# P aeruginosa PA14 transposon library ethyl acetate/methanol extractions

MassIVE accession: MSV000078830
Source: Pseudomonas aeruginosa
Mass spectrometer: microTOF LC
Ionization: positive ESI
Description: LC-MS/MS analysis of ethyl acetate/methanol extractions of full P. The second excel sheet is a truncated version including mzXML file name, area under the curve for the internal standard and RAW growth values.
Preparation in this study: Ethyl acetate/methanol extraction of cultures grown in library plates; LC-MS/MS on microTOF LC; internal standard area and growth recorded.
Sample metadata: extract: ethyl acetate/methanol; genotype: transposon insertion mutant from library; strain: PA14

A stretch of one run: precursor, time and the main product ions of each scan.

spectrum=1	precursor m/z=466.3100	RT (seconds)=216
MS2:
158.074(9)
159.107(16)
173.129(10)
185.120(10)
198.108(8)
201.162(9)
209.128(14)
211.144(18)
213.161(16)
225.161(21)
237.159(17)
239.091(9)
319.242(24)
320.245(9)
337.251(100)
338.256(8)
412.284(62)
413.283(13)

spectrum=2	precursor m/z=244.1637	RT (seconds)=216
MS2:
120.032(10)
146.057(14)
147.063(11)
148.101(12)
159.063(100)
160.063(13)
161.065(10)
162.045(10)
172.066(46)
173.079(15)
174.067(10)
175.055(9)
177.066(10)
183.070(11)
184.070(18)
185.087(13)
186.061(23)
194.001(17)

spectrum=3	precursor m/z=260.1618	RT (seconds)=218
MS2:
130.058(1)
146.051(4)
147.060(6)
158.056(3)
159.060(17)
160.070(2)
162.047(8)
172.070(7)
175.057(34)
176.061(5)
183.066(1)
184.070(3)
186.084(7)
187.088(2)
188.066(6)
198.085(2)
199.095(2)
260.164(100)

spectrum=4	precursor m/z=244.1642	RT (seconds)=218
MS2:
114.032(3)
130.057(8)
145.045(4)
146.052(8)
158.053(8)
159.062(43)
160.063(6)
172.073(34)
173.078(8)
174.084(4)
175.054(24)
184.067(10)
185.078(7)
186.049(5)
188.069(6)
232.937(3)
242.158(6)
244.167(100)

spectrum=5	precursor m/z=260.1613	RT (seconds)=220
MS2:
130.055(3)
146.051(6)
147.061(7)
158.051(4)
159.060(17)
160.069(3)
162.044(4)
172.070(7)
173.075(2)
175.058(36)
176.061(6)
184.072(4)
186.085(8)
188.066(10)
189.076(4)
200.104(2)
258.148(3)
260.163(100)

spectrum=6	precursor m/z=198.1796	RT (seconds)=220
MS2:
121.096(7)
156.168(7)
169.066(8)
173.001(5)
175.948(10)
180.175(6)
198.178(100)

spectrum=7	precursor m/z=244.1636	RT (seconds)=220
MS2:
93.048(3)
124.971(3)
145.040(3)
147.056(5)
158.050(3)
159.063(54)
160.063(7)
170.054(2)
172.066(14)
173.082(4)
174.079(4)
175.051(8)
184.074(12)
185.080(3)
186.090(6)
198.080(4)
242.149(9)
244.167(100)

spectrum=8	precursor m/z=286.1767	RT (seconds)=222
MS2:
73.013(10)
130.060(20)
158.053(11)
159.062(57)
171.061(18)
175.055(17)
176.064(21)
184.069(52)
185.078(37)
186.077(20)
198.094(32)
202.082(10)
213.110(12)
268.173(21)
270.185(76)
271.193(16)
284.198(12)
286.178(100)

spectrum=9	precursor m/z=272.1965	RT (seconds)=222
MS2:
146.029(5)
153.060(6)
158.048(5)
159.064(49)
160.061(6)
172.072(24)
175.057(5)
176.070(4)
183.960(5)
184.072(36)
185.079(13)
186.087(9)
188.072(7)
198.087(9)
199.086(4)
256.136(4)
270.186(60)
272.200(100)

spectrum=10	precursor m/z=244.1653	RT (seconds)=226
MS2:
130.055(4)
145.046(2)
158.050(4)
159.063(50)
160.066(6)
160.136(3)
166.063(2)
168.079(4)
170.046(2)
172.071(19)
175.056(4)
184.071(9)
185.077(8)
200.104(2)
242.151(16)
244.169(100)

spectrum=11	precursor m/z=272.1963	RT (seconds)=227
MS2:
133.044(4)
147.064(4)
158.054(5)
159.062(42)
162.046(3)
167.066(3)
168.071(8)
172.071(19)
173.080(5)
174.093(3)
175.061(8)
184.071(25)
185.079(21)
186.083(7)
188.064(3)
240.094(3)
270.185(50)
272.200(100)

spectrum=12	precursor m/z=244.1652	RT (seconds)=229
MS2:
130.022(2)
144.041(2)
158.053(6)
159.061(48)
160.066(6)
162.053(3)
170.062(2)
172.070(13)
175.059(18)
184.072(7)
185.077(10)
188.063(3)
197.094(2)
198.086(3)
200.059(2)
226.033(2)
242.153(10)
244.167(100)

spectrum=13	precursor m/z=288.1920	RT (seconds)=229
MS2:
159.061(33)
160.068(9)
172.068(9)
173.077(5)
175.057(9)
184.071(8)
186.078(4)
198.089(8)
270.184(100)
271.188(14)
286.181(14)

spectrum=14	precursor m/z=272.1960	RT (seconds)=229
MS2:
91.042(7)
94.053(7)
132.038(6)
147.087(8)
159.062(74)
160.063(11)
172.070(100)
173.077(9)
175.059(19)
183.070(9)
184.072(65)
185.079(19)
186.082(21)
188.072(6)
189.061(7)
198.087(12)
199.094(14)
270.182(95)

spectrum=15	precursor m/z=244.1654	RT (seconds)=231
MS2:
130.053(5)
146.053(4)
159.062(74)
160.072(7)
162.054(4)
172.070(32)
173.076(9)
175.055(19)
184.069(5)
185.076(4)
186.051(5)
242.154(16)
244.168(100)

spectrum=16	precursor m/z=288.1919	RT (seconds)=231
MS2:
158.054(34)
159.063(72)
160.069(21)
172.076(25)
175.060(14)
176.062(11)
184.070(28)
185.075(10)
186.081(13)
188.063(11)
189.068(12)
198.087(17)
199.089(19)
240.137(13)
270.185(50)
271.187(14)
286.180(94)
288.194(100)

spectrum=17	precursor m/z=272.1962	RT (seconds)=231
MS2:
120.032(4)
158.060(8)
159.061(53)
160.066(17)
162.040(6)
168.071(7)
172.070(56)
175.054(12)
183.057(4)
184.071(59)
185.081(25)
186.083(12)
198.087(11)
199.095(5)
227.120(5)
270.184(100)

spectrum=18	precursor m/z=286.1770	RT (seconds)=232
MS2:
159.060(68)
162.046(25)
170.054(15)
172.069(21)
174.048(14)
175.057(78)
183.070(18)
184.071(68)
185.082(14)
186.076(27)
187.057(16)
188.063(23)
198.087(72)
226.110(15)
240.138(18)
270.185(17)
284.204(19)
286.174(100)

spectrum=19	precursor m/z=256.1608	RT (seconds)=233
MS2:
132.069(15)
146.056(23)
156.055(14)
158.051(24)
159.063(77)
162.045(40)
172.068(51)
174.045(18)
175.057(91)
182.080(14)
183.064(15)
184.069(38)
185.085(23)
186.057(30)
188.069(24)
198.086(100)
199.098(16)
202.083(16)

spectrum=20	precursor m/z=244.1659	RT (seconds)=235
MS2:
130.055(2)
158.054(2)
159.062(52)
160.066(6)
168.076(4)
172.069(17)
173.075(4)
174.084(2)
184.070(26)
185.076(12)
242.150(15)
244.167(100)

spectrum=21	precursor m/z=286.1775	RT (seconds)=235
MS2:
132.042(14)
145.041(11)
146.052(11)
158.050(10)
159.062(51)
160.068(15)
162.053(30)
172.067(28)
175.059(21)
176.064(19)
183.065(20)
184.070(32)
185.079(15)
186.072(14)
188.065(15)
198.084(23)
200.107(13)
286.177(100)

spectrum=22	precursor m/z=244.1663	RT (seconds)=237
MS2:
130.055(3)
159.063(43)
160.066(5)
172.071(15)
173.074(4)
186.053(3)
244.169(100)

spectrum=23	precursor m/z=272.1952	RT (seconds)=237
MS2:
146.053(4)
158.052(19)
159.062(95)
160.066(14)
165.013(4)
172.071(29)
172.958(5)
173.080(11)
175.058(12)
183.062(5)
184.073(64)
185.077(64)
186.087(21)
187.085(7)
188.092(4)
198.088(14)
212.103(7)
270.184(100)

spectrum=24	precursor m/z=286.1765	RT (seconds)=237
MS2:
130.061(16)
159.061(50)
162.050(14)
172.072(17)
175.054(46)
176.067(10)
183.058(13)
184.070(37)
185.064(10)
186.057(19)
188.065(32)
196.067(10)
198.087(45)
199.090(15)
270.189(10)
278.051(11)
284.202(10)
286.179(100)

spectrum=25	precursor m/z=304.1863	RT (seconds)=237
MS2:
159.061(18)
160.067(7)
175.057(5)
176.066(8)
183.065(5)
184.074(5)
186.052(11)
188.064(7)
198.085(8)
199.094(9)
211.090(5)
212.098(7)
240.144(4)
286.179(100)
287.180(26)
302.170(5)
304.189(9)

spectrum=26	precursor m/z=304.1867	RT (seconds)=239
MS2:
146.058(7)
158.054(23)
159.063(21)
160.070(13)
172.075(10)
174.049(10)
175.059(11)
176.060(7)
178.043(8)
183.062(14)
184.070(12)
186.058(8)
198.087(13)
200.068(9)
202.084(7)
286.181(100)
287.179(39)
302.208(7)

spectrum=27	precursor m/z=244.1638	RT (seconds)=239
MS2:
98.052(7)
145.937(6)
146.059(6)
159.061(100)
160.068(5)
163.054(7)
172.074(44)
173.083(6)
175.057(7)
186.054(28)
200.980(9)
201.081(4)
202.075(7)
213.123(5)
225.124(5)
235.113(5)

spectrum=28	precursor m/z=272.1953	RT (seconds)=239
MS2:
147.067(5)
159.062(62)
160.070(14)
168.073(10)
172.071(39)
173.079(7)
175.059(9)
184.072(69)
185.077(27)
186.083(10)
187.089(6)
188.067(4)
198.085(6)
199.102(6)
270.184(100)

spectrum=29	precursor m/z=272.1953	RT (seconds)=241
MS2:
120.038(4)
130.053(3)
144.064(3)
158.052(4)
159.060(32)
160.069(4)
168.077(6)
172.072(39)
173.074(6)
175.055(6)
184.073(24)
185.076(10)
186.087(8)
188.063(4)
198.091(7)
270.183(46)
272.198(100)

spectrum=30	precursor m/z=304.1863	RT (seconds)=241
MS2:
130.060(5)
146.051(10)
159.061(6)
162.049(5)
171.111(5)
174.049(9)
175.059(20)
176.060(18)
177.074(5)
186.053(12)
188.062(14)
190.150(5)
196.049(5)
200.068(6)
201.070(7)
285.168(7)
286.178(100)
287.182(22)

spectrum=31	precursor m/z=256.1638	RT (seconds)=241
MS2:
116.043(11)
118.057(12)
130.060(12)
130.155(18)
146.053(22)
159.060(100)
160.068(11)
162.050(12)
168.073(11)
172.071(27)
174.046(10)
175.058(82)
184.072(35)
186.058(75)
188.061(22)
200.062(14)
201.076(11)
202.075(19)

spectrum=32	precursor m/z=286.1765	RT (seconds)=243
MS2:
130.055(9)
145.045(7)
146.052(23)
156.069(10)
158.056(11)
159.061(39)
162.048(11)
172.073(11)
175.059(33)
183.068(10)
184.069(19)
186.079(13)
187.051(8)
188.065(12)
198.089(30)
200.074(13)
240.132(18)
286.178(100)

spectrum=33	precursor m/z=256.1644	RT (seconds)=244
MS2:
105.067(8)
129.059(9)
136.977(8)
146.053(30)
147.062(13)
159.059(25)
172.069(23)
174.049(19)
175.058(100)
184.079(21)
185.074(20)
186.051(91)
188.065(21)
189.096(7)
200.064(8)
202.079(10)
209.131(11)
254.192(7)

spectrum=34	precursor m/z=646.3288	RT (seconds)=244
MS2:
260.163(100)
261.165(12)
409.159(11)
410.159(6)

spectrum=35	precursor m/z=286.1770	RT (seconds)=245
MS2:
146.050(12)
158.054(17)
159.062(53)
160.073(10)
162.048(19)
172.069(24)
175.056(48)
176.059(12)
183.067(10)
184.070(48)
188.064(22)
198.087(51)
199.090(12)
202.076(7)
212.104(9)
240.137(8)
284.199(8)
286.181(100)

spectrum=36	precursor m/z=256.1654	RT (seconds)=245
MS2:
84.070(7)
103.038(7)
133.043(9)
146.051(29)
159.062(22)
160.036(8)
172.073(44)
173.082(16)
174.053(15)
175.055(56)
176.062(13)
184.072(47)
186.051(100)
188.065(13)
200.059(19)
201.075(8)
202.083(13)
256.162(20)

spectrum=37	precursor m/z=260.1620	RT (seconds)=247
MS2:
146.053(6)
147.060(10)
175.058(44)
176.061(6)
186.052(4)
188.067(8)
189.072(2)
258.159(2)
260.164(100)

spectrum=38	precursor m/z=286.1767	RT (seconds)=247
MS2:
156.079(16)
158.052(16)
159.062(53)
160.071(19)
162.048(21)
172.069(19)
175.058(39)
183.062(22)
184.069(44)
186.065(9)
188.066(18)
198.088(61)
199.093(14)
212.106(9)
226.115(9)
240.133(12)
284.199(16)
286.178(100)

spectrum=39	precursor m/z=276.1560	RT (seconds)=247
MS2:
144.036(5)
146.047(5)
147.058(8)
158.054(11)
159.062(34)
160.069(7)
162.048(10)
172.068(11)
175.059(57)
176.064(7)
186.083(15)
188.069(23)
189.070(8)
214.115(6)
216.096(6)
273.193(6)
274.178(100)
276.158(15)

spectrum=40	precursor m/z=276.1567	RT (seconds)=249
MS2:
112.040(5)
146.052(11)
147.055(7)
158.051(10)
159.063(21)
160.063(8)
166.078(5)
172.065(8)
173.068(6)
174.052(9)
175.057(62)
176.061(8)
188.065(18)
202.083(15)
230.171(7)
273.207(16)
274.179(100)
276.157(22)

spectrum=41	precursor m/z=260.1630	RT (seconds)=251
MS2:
146.054(11)
147.061(16)
175.059(76)
176.062(9)
188.067(14)
189.073(4)
260.166(100)

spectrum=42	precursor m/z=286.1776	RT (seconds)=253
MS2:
158.054(20)
159.061(42)
160.069(8)
162.050(16)
172.070(17)
174.052(8)
175.059(23)
176.063(8)
183.064(11)
184.071(42)
185.077(18)
186.064(8)
188.065(10)
198.088(59)
212.103(9)
240.138(9)
284.199(12)
286.182(100)

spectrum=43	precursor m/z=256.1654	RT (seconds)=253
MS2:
105.034(6)
146.050(8)
147.069(6)
159.060(77)
167.058(7)
168.078(17)
170.052(7)
172.071(45)
173.077(8)
174.042(9)
175.056(56)
184.072(63)
185.081(24)
186.050(100)
188.065(24)
189.075(8)
201.085(8)
256.165(41)

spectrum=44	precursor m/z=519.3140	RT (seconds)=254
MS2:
152.014(7)
180.005(5)
185.233(7)
214.120(7)
241.083(5)
258.180(21)
259.189(8)
260.163(100)
261.161(16)
262.166(7)
263.173(5)
286.220(5)
297.095(5)
299.175(9)
301.135(7)
317.189(5)
346.276(5)
347.048(7)

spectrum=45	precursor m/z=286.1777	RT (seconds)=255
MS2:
146.052(8)
158.055(14)
159.063(35)
160.068(8)
162.049(13)
172.072(24)
175.058(13)
176.067(7)
183.065(9)
184.072(50)
185.078(13)
186.063(8)
188.068(11)
198.088(50)
212.107(9)
240.135(10)
284.204(6)
286.180(100)

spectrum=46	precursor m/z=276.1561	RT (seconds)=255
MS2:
146.052(14)
147.062(8)
158.054(5)
159.061(18)
162.047(8)
172.071(12)
173.075(5)
174.058(7)
175.057(65)
176.061(16)
186.081(8)
188.067(21)
189.075(7)
202.080(19)
230.113(6)
273.203(9)
274.182(100)
276.159(25)

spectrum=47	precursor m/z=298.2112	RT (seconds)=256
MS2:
145.038(8)
159.062(52)
160.063(7)
162.045(8)
172.073(77)
173.071(7)
184.064(7)
186.083(14)
188.965(6)
198.089(9)
200.112(6)
210.090(13)
213.151(6)
251.152(8)
270.021(7)
285.067(5)
296.208(8)
298.214(100)

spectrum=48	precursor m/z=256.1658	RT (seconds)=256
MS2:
116.040(4)
146.052(20)
159.058(22)
160.071(4)
175.054(29)
176.068(10)
184.072(5)
186.051(100)
187.049(5)
188.065(9)
189.074(4)
199.059(9)
200.068(4)
202.084(8)

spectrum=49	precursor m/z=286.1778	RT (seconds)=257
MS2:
146.051(10)
158.055(29)
159.062(76)
160.067(11)
162.048(19)
172.070(32)
174.052(9)
175.058(21)
183.064(26)
184.070(63)
185.077(18)
188.068(10)
198.088(59)
199.093(12)
212.106(11)
226.119(10)
240.136(14)
286.180(100)

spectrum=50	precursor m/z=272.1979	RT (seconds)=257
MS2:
158.054(2)
159.062(38)
160.065(6)
162.048(3)
168.074(4)
172.070(21)
173.078(4)
175.057(3)
184.071(34)
185.077(17)
186.084(9)
198.086(3)
270.185(43)
272.201(100)

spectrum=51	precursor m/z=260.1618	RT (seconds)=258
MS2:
146.053(11)
147.059(8)
175.058(37)
176.061(6)
186.051(22)
187.053(5)
188.066(9)
189.072(2)
202.079(2)
258.148(12)
260.163(100)

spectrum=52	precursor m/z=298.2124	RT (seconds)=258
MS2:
120.039(9)
145.045(8)
156.894(10)
158.055(14)
159.059(45)
160.071(22)
172.071(83)
173.077(23)
177.035(8)
181.101(8)
184.072(20)
186.088(16)
194.161(11)
197.077(12)
210.081(8)
245.187(8)
296.203(8)
298.213(100)

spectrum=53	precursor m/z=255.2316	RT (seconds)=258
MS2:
64.972(7)
146.055(17)
174.048(9)
175.056(30)
186.050(100)
188.067(6)
189.075(5)
196.192(6)
200.069(7)
201.072(11)
202.078(6)

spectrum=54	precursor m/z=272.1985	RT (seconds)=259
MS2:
159.062(39)
160.066(6)
168.074(4)
172.071(24)
173.075(6)
175.057(3)
184.072(33)
185.079(15)
186.085(7)
198.087(4)
270.185(48)
272.201(100)

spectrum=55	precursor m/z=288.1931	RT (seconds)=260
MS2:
158.056(6)
159.062(32)
160.066(5)
162.049(11)
172.070(14)
174.050(3)
175.057(12)
176.064(4)
183.063(9)
184.071(22)
185.077(7)
186.081(11)
188.066(6)
198.088(17)
199.092(4)
240.135(3)
286.180(43)
288.195(100)

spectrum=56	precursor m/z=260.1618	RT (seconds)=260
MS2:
130.053(2)
146.052(10)
147.061(12)
174.052(3)
175.058(52)
176.062(5)
186.051(38)
187.055(9)
188.066(11)
189.068(3)
200.064(2)
202.086(2)
258.146(38)
260.163(100)

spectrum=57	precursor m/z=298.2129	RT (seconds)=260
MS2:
130.060(6)
146.057(5)
159.060(23)
160.068(10)
172.072(43)
173.072(6)
178.042(8)
184.073(8)
198.088(11)
199.092(7)
200.097(6)
212.101(8)
216.095(6)
271.142(5)
280.201(6)
296.117(4)
296.201(6)
298.217(100)

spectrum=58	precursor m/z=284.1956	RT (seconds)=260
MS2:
130.060(11)
146.053(14)
158.055(27)
159.061(47)
160.068(15)
162.049(19)
172.068(21)
175.057(14)
176.062(12)
183.064(33)
184.070(75)
185.079(23)
186.059(17)
188.066(12)
198.087(100)
212.104(14)
226.123(10)
240.132(11)

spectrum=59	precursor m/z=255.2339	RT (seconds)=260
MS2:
117.048(9)
130.060(6)
142.051(5)
146.052(15)
159.057(8)
161.049(5)
172.076(9)
175.057(37)
183.070(6)
186.050(100)
188.067(13)
192.106(5)
200.068(20)
202.078(13)
225.105(8)
241.062(7)

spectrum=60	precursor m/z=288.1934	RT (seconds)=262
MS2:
146.051(4)
158.054(7)
159.062(30)
160.067(4)
162.048(8)
172.070(13)
173.075(3)
174.051(4)
175.058(11)
183.064(4)
184.071(15)
185.078(3)
186.081(9)
188.066(3)
198.086(12)
199.091(3)
286.179(35)
288.196(100)
